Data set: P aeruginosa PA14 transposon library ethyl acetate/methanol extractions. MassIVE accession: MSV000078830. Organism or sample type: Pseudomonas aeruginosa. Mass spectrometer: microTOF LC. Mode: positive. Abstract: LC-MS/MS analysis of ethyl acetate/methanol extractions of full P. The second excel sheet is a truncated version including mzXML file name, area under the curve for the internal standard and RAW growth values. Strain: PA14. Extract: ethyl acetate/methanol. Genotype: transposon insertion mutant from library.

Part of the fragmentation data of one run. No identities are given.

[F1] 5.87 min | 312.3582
132.079;74
146.064;100
175.058;95
184.073;79
188.046;81
189.079;84
214.940;81
251.129;88
255.277;86
268.177;86
297.914;70
298.189;86
303.189;72
310.352;70

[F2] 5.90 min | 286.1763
130.102;7
146.062;34
147.071;24
153.056;8
159.073;12
175.062;100
176.069;15
183.952;7
186.055;97
187.057;17
188.067;32
200.069;24
202.084;12
213.087;9

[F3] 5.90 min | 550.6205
69.072;4
109.045;4
185.147;5
227.106;5
244.138;6
289.188;4
298.346;18
299.346;4
347.219;7
349.264;6
356.846;8
361.909;6
419.420;5
550.627;100

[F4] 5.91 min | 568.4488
95.086;8
102.086;9
123.117;19
128.095;8
239.085;7
265.168;7
274.994;9
311.294;71
312.295;12
328.317;9
368.354;100
369.347;36
377.993;11
494.828;7

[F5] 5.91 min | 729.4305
169.073;9
203.017;9
239.165;27
267.196;11
315.106;62
316.105;18
333.117;15
385.225;15
386.229;9
437.323;72
438.332;19
531.281;24
583.378;22
729.441;100

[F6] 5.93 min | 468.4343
84.087;6
102.087;7
123.117;6
211.144;6
260.179;6
311.299;59
312.300;12
328.321;21
329.324;17
342.331;6
368.351;100
369.357;14
370.357;6
381.658;6

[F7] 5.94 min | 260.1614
92.058;7
144.083;8
147.072;10
160.042;8
175.064;79
176.068;5
180.964;9
185.138;8
186.055;6
188.070;11
201.061;7
204.100;7
258.127;6
260.164;100

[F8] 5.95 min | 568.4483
102.091;17
123.120;10
213.168;6
239.134;6
252.799;11
311.294;47
312.294;11
350.362;6
364.156;13
368.351;100
369.360;26
394.364;7
444.254;6
568.453;16

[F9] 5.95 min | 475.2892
148.120;9
175.020;7
251.049;100
252.050;14
269.054;7
307.109;63
308.021;9
308.115;34
313.200;9
326.733;10
333.206;11
363.170;83
364.174;7
399.660;11

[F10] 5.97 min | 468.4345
97.085;7
102.091;23
203.090;6
216.194;6
255.777;8
278.695;7
311.291;32
312.294;16
328.325;28
368.353;100
369.367;22
405.299;10
413.376;6
417.425;8

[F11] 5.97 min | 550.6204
116.070;2
167.150;3
181.162;3
185.152;2
211.143;3
234.241;2
250.170;3
274.138;3
296.321;2
298.340;14
341.317;3
414.929;2
548.619;3
550.627;100

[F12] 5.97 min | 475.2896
147.113;8
208.117;6
210.108;6
250.170;6
251.045;82
252.052;11
257.083;6
292.700;5
307.111;100
308.121;8
309.107;11
363.173;81
364.179;24
365.186;9

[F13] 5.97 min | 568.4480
95.079;10
102.089;12
123.117;15
246.124;6
286.179;5
311.295;39
312.291;7
353.255;6
365.032;7
368.350;100
369.355;12
370.374;9
394.360;5
568.454;7

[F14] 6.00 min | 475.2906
162.056;5
251.046;71
252.049;19
269.064;7
278.185;6
303.152;5
307.112;100
308.122;7
318.217;5
322.747;4
345.285;7
363.171;58
364.178;8
365.178;9

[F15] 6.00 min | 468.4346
167.175;9
235.159;8
311.293;40
312.297;45
328.321;13
329.203;13
329.342;8
332.019;9
338.215;9
368.354;100
369.355;21
394.376;9
412.366;12
468.441;34

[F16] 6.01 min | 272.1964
84.954;18
146.874;17
147.067;14
158.056;23
159.066;100
160.074;24
172.074;56
173.074;17
184.075;59
198.102;17
244.158;15
258.182;36
259.199;15
270.183;50

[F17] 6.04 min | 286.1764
146.067;16
147.067;22
160.082;7
174.052;9
175.062;59
177.067;8
185.078;9
186.057;53
187.064;12
188.072;44
189.079;10
202.088;10
271.202;7
286.180;100

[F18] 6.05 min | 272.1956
131.085;8
159.070;37
160.074;13
173.061;7
175.066;10
184.082;14
185.083;12
186.084;8
218.160;7
244.172;8
258.183;18
259.187;19
270.182;41
272.199;100

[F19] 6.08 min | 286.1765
146.064;26
147.069;14
159.070;13
172.073;11
175.064;81
176.069;25
177.016;7
186.053;100
187.051;15
188.069;30
192.056;8
198.087;7
200.069;30
201.079;15

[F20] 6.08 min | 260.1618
146.059;13
147.063;22
159.075;11
161.048;9
162.048;7
175.059;38
176.066;19
188.069;17
189.079;14
190.080;7
202.101;7
244.188;8
258.147;10
260.165;100

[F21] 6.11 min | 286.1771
133.056;6
146.056;15
160.077;6
173.086;6
174.062;6
175.066;25
186.055;81
188.072;25
202.083;9
212.109;6
214.090;7
216.091;6
226.099;7
286.180;100

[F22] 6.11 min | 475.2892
140.079;6
176.017;6
251.048;61
269.040;6
271.244;5
307.112;80
308.107;14
325.122;6
345.167;5
363.176;100
364.176;24
365.179;5
382.181;5
405.197;6

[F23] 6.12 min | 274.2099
146.049;12
155.884;8
158.056;11
159.072;25
172.076;12
174.099;10
186.050;8
200.100;7
217.132;6
244.170;10
258.186;100
259.195;87
260.191;20
272.202;81

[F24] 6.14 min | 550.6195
102.065;20
147.114;10
244.128;19
251.180;18
277.696;12
296.348;11
298.348;100
299.349;12
312.219;10
361.909;12
417.321;11
442.214;12
509.376;11
511.154;10

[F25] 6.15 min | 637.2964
101.069;6
134.028;9
147.112;16
235.091;7
295.115;6
301.147;7
337.024;50
338.030;14
393.083;36
469.107;7
525.176;39
526.180;23
581.243;100
582.246;18

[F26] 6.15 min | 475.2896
233.130;11
251.048;86
252.051;8
254.219;8
302.941;7
307.105;100
308.114;10
309.110;9
363.175;38
364.173;31
365.166;7
381.720;7
417.764;10
454.183;8

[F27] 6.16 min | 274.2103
120.045;8
142.063;8
147.075;12
158.056;7
159.065;31
172.075;19
175.061;15
177.008;7
201.079;8
214.111;10
217.142;8
244.168;16
258.193;20
272.199;100

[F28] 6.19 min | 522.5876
123.117;39
148.035;51
161.043;49
192.071;46
198.996;61
216.963;67
270.319;100
271.307;45
298.330;54
317.195;36
335.046;45
339.224;37
351.102;39
372.732;54

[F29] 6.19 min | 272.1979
146.056;20
159.066;93
160.066;26
172.075;63
173.078;29
175.061;73
179.023;38
184.075;98
188.064;18
198.071;20
215.099;19
216.100;21
259.203;21
270.187;100

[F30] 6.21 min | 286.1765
132.055;7
146.058;18
161.043;5
175.062;89
184.068;6
186.054;65
187.066;7
188.063;20
200.064;9
201.078;10
214.081;6
216.025;7
235.129;6
286.179;100

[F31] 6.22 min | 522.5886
252.910;4
268.291;4
270.316;17
271.324;7
288.192;3
294.316;4
296.337;3
298.334;11
317.126;4
424.172;3
478.796;3
519.255;3
519.923;4
522.592;100

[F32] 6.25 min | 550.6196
89.056;1
102.071;2
125.069;1
147.113;1
229.154;1
284.138;2
296.339;4
298.347;15
299.346;3
387.081;1
435.923;1
498.479;1
548.609;2
550.627;100

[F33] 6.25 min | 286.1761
146.058;16
147.067;10
159.067;11
163.015;6
174.052;25
175.061;36
175.138;8
186.055;30
187.064;7
188.073;28
229.755;7
232.099;7
244.138;11
286.179;100

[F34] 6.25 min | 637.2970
147.120;10
148.120;10
227.048;11
295.120;10
337.022;75
338.031;16
393.082;51
469.119;10
525.172;56
526.184;18
581.243;100
582.247;81
583.260;16
637.298;10

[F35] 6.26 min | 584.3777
115.042;24
128.103;22
133.048;16
173.128;24
267.186;22
311.294;25
368.217;16
368.355;100
369.350;37
385.201;24
437.324;19
503.301;20
540.366;26
561.491;21

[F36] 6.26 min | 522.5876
213.131;33
219.184;26
270.316;62
288.197;100
296.321;36
298.112;26
298.348;95
337.032;32
338.204;30
383.952;32
460.480;39
508.591;38
519.358;30
519.822;55

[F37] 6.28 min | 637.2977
147.116;20
161.130;5
239.048;10
337.024;64
338.023;11
393.086;70
394.090;13
469.117;12
525.178;35
526.186;10
581.241;100
582.244;29
583.247;6
637.305;18

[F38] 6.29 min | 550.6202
119.083;1
133.085;1
134.094;1
173.010;1
239.075;1
296.334;1
298.346;14
299.348;4
511.389;1
513.606;1
518.340;1
528.783;1
548.613;2
550.628;100

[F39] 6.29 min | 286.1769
104.045;8
120.038;10
159.067;8
175.062;37
184.083;8
186.056;100
187.055;14
188.073;25
189.068;10
199.099;10
200.066;13
212.062;8
222.110;9
273.204;12

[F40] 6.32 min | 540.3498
81.069;9
144.075;16
155.089;9
258.147;12
283.096;12
287.683;15
292.133;13
333.187;11
396.374;9
416.149;12
420.229;10
453.951;13
489.821;11
540.357;100

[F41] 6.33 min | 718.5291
95.085;7
124.116;9
183.054;5
215.108;5
239.234;16
257.236;6
265.243;12
290.175;6
308.289;12
312.196;7
426.064;6
577.511;100
578.519;35
579.531;9

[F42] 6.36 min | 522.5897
111.118;4
124.023;5
149.130;4
181.161;3
226.252;3
270.310;5
298.341;11
299.357;6
326.283;3
425.472;4
480.247;4
519.340;3
520.417;3
522.593;100

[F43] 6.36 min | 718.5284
95.086;7
124.123;7
151.145;12
239.233;19
240.239;15
247.094;8
265.263;8
282.268;8
308.293;13
313.279;7
366.336;7
577.516;100
578.522;42
627.788;12

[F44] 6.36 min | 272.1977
120.047;8
130.063;8
135.115;10
146.071;9
159.068;25
172.076;11
175.062;8
184.078;26
185.078;16
187.103;8
188.070;8
259.203;10
270.190;48
272.197;100

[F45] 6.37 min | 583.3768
102.091;10
184.116;9
228.964;12
239.159;50
241.169;12
257.267;14
368.358;24
369.343;10
385.219;34
413.255;16
437.324;16
438.326;19
472.235;11
583.380;100

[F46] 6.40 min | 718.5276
83.084;4
135.115;5
148.975;4
185.989;4
239.238;6
240.237;6
265.253;12
282.280;8
308.299;7
313.273;14
339.291;4
577.517;100
578.524;37
579.526;8

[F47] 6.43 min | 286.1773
146.061;11
159.068;11
175.064;70
176.143;9
182.098;8
186.054;98
188.072;22
200.067;7
201.074;9
202.087;8
272.202;16
273.210;13
284.277;8
286.180;100

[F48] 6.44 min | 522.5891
132.079;21
162.137;26
207.217;23
259.244;24
260.158;36
269.033;26
270.311;58
298.348;100
314.148;26
369.331;24
450.116;22
477.277;21
519.302;41
519.426;24

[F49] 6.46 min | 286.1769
85.095;7
133.055;5
146.064;8
159.067;5
172.073;5
175.064;48
176.057;6
177.075;6
186.055;100
187.058;15
188.068;18
189.082;8
202.082;7
286.179;99

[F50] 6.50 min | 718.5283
95.081;7
109.105;5
239.236;4
240.237;3
265.257;15
282.280;16
283.275;4
308.293;12
313.275;11
339.285;6
480.286;4
577.517;100
578.524;62
579.530;7

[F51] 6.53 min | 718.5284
85.101;7
95.083;12
239.238;13
247.245;6
265.256;8
266.260;6
282.277;15
283.285;6
308.293;14
313.274;16
480.304;6
577.517;100
578.520;50
579.531;9

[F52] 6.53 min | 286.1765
146.061;9
154.938;5
159.067;9
172.076;7
174.052;5
175.063;64
176.070;19
186.054;59
188.073;25
200.071;12
201.074;9
202.082;19
284.300;11
286.180;100

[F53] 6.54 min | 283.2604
107.051;14
120.052;15
121.102;16
125.098;16
146.056;16
154.063;15
168.075;16
174.066;18
180.079;18
186.055;79
187.051;16
198.089;21
226.096;100
227.103;43

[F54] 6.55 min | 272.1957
159.068;70
172.082;18
173.069;10
184.077;38
185.081;10
187.095;6
188.073;8
198.134;7
199.095;7
247.937;6
267.885;6
270.186;100

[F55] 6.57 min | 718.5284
95.084;4
97.098;8
109.100;8
123.114;7
177.160;3
239.241;9
247.243;5
265.252;10
282.274;9
308.290;4
313.278;9
577.516;100
578.520;52
579.519;15

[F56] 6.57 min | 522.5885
85.095;23
160.074;20
212.090;16
227.116;16
267.123;15
270.313;61
271.312;23
272.316;14
288.246;17
298.350;100
358.232;14
411.250;17
424.501;15
477.333;19

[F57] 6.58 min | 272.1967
130.058;16
159.066;51
160.071;17
172.074;89
174.060;14
175.066;27
176.059;17
182.098;20
184.075;96
185.084;34
187.060;17
188.073;26
244.168;20
270.189;100

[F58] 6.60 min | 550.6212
296.328;1
298.347;10
299.351;3
300.351;1
548.614;2
550.629;100

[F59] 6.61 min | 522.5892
71.084;2
183.071;2
184.134;2
270.314;11
271.322;1
288.182;2
298.346;5
299.335;2
300.351;2
429.321;2
440.915;3
519.387;2
520.464;2
522.596;100

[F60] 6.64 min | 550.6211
296.333;1
298.347;13
299.350;2
548.608;1
550.628;100

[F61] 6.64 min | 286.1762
146.058;8
147.067;13
162.056;6
175.063;70
176.059;8
184.079;6
186.055;63
187.057;9
188.072;11
189.079;5
198.095;6
202.074;6
270.185;5
286.179;100

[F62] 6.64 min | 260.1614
133.056;7
141.054;5
146.065;13
147.065;8
148.074;5
158.064;9
163.063;4
175.062;77
176.065;10
186.055;5
188.068;12
201.092;5
258.146;8
260.164;100

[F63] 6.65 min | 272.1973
105.068;19
145.049;18
159.067;100
160.077;13
168.077;43
172.078;28
173.078;40
175.059;28
184.068;31
185.081;31
186.091;41
187.060;16
211.997;11
270.186;77

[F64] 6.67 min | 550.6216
296.328;2
298.346;12
299.349;2
548.600;1
550.628;100

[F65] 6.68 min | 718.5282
85.098;5
95.083;6
149.130;5
239.238;6
260.160;9
265.249;4
266.255;4
282.277;7
308.296;9
313.270;12
339.277;4
577.516;100
578.519;43
579.522;9

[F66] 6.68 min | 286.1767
128.067;5
146.058;9
147.066;13
159.064;5
175.060;64
176.066;13
186.053;57
187.055;5
188.069;13
190.079;7
198.091;8
201.078;11
202.087;7
286.180;100

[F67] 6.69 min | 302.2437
175.054;26
198.089;26
202.108;40
212.235;49
231.168;36
272.194;16
286.223;29
287.222;59
300.234;100

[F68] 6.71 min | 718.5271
239.238;12
247.245;5
260.176;5
261.173;4
265.251;12
282.283;13
308.294;10
313.277;8
339.309;6
473.289;4
508.577;5
577.518;100
578.526;35
579.516;6

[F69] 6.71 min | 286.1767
146.056;9
147.064;10
174.057;11
175.064;35
186.056;100
187.059;9
188.072;13
189.077;8
200.075;16
201.071;10
202.083;6
214.090;7
238.150;7
284.311;6

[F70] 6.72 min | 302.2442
172.073;9
175.057;8
230.161;6
245.178;14
256.154;7
272.196;7
273.200;9
286.218;44
287.224;19
288.225;12
297.166;5
299.214;6
300.231;14
302.249;100

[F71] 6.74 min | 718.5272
83.084;7
95.084;6
123.117;6
135.113;13
260.164;7
265.252;8
282.278;9
313.274;6
314.260;7
339.288;6
407.147;5
577.521;100
578.520;34
675.252;5

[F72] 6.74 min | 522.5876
138.087;8
187.112;9
205.021;8
208.899;11
260.158;8
270.314;84
296.328;20
298.348;100
299.352;14
319.070;10
473.345;8
479.273;52
480.279;12
481.280;12

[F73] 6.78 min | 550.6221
296.333;2
298.347;12
299.350;2
548.610;1
550.629;100

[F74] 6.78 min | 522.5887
62.968;2
211.060;2
229.147;1
244.925;2
251.169;2
270.323;7
276.995;1
296.332;2
298.350;10
299.351;1
464.332;2
479.265;2
480.261;2
522.595;100

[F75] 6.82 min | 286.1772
146.061;10
147.071;9
174.052;4
175.063;35
176.067;8
184.072;7
186.056;47
187.054;12
188.068;11
200.076;5
215.089;6
231.091;4
284.156;4
286.180;100

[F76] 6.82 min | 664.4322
164.099;100
182.089;84
228.097;82
271.191;66
283.291;79
289.004;74
405.248;76
406.313;71
407.406;63
453.436;79
485.374;89
511.398;79
599.521;92
661.430;92

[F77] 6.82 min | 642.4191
89.058;96
155.097;82
177.118;67
221.133;51
260.168;96
311.330;44
327.159;56
377.219;71
421.236;100
459.319;49
507.270;56
599.526;56
613.339;44
639.554;44

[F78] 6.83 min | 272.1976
107.083;9
130.073;10
147.067;12
159.069;57
168.081;14
173.078;14
174.089;9
175.061;37
184.077;21
185.083;27
186.093;16
198.089;9
270.183;84
272.198;100

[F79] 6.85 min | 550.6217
296.329;1
298.348;10
299.350;2
548.612;1
550.629;100

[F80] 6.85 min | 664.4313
144.076;100
160.074;52
243.113;65
259.162;54
272.187;61
286.183;63
301.158;65
365.227;85
441.357;76
475.237;67
495.282;57
508.750;57
620.384;54
645.480;61

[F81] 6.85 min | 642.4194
89.058;10
102.065;4
113.136;5
133.090;9
166.089;4
167.101;4
172.115;4
197.229;4
302.176;4
310.184;4
523.258;4
545.863;5
596.518;5
642.429;100

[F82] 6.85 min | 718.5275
85.100;5
95.084;5
239.236;17
240.235;4
265.248;11
282.285;12
283.282;6
308.289;4
313.277;10
314.267;5
339.288;8
577.519;100
578.517;37
579.532;7

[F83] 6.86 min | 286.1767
130.065;4
146.060;8
159.065;5
161.075;3
172.078;4
174.056;6
175.063;45
176.070;8
186.055;54
187.057;8
188.069;12
189.073;8
200.069;5
286.179;100

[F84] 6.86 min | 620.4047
133.085;6
144.073;18
177.118;10
188.099;9
241.090;7
270.174;7
289.156;9
290.187;5
367.313;6
421.237;7
435.212;6
594.232;6
600.885;5
620.410;100

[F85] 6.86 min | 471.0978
116.052;11
122.100;6
172.114;100
173.111;4
174.111;4
208.062;5
234.036;4
284.031;4
286.022;6
288.030;5
293.126;4
295.028;3
368.328;5
468.352;3

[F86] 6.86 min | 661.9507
89.062;61
133.085;64
166.089;84
194.055;73
196.111;91
260.169;64
260.251;66
286.183;100
287.176;86
333.182;77
341.706;64
376.805;64
413.398;93
422.245;61

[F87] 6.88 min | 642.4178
89.056;4
107.070;3
111.118;4
177.109;4
256.225;5
284.256;4
312.309;4
387.290;3
421.235;8
428.304;4
568.248;3
639.384;4
639.593;3
642.424;100

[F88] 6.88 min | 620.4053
86.103;3
124.080;6
135.100;6
166.122;7
177.118;4
178.120;4
240.961;5
265.168;4
269.190;5
283.182;7
362.868;6
521.567;4
573.354;4
620.412;100

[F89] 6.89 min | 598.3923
89.056;4
146.018;4
166.089;5
175.096;5
177.109;7
311.308;5
326.180;4
339.201;4
357.352;4
371.147;6
397.458;8
596.298;9
596.534;4
598.394;100

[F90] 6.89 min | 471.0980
116.051;22
117.054;11
172.116;100
173.124;11
229.195;16
256.082;10
277.250;9
286.042;10
288.033;15
289.015;10
311.285;11
348.170;9
386.329;12
469.367;11

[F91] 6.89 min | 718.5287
83.084;6
111.118;5
135.113;6
239.240;11
265.254;14
282.281;10
283.298;3
308.294;5
309.300;5
313.273;6
339.287;14
577.517;100
578.521;49
579.534;8
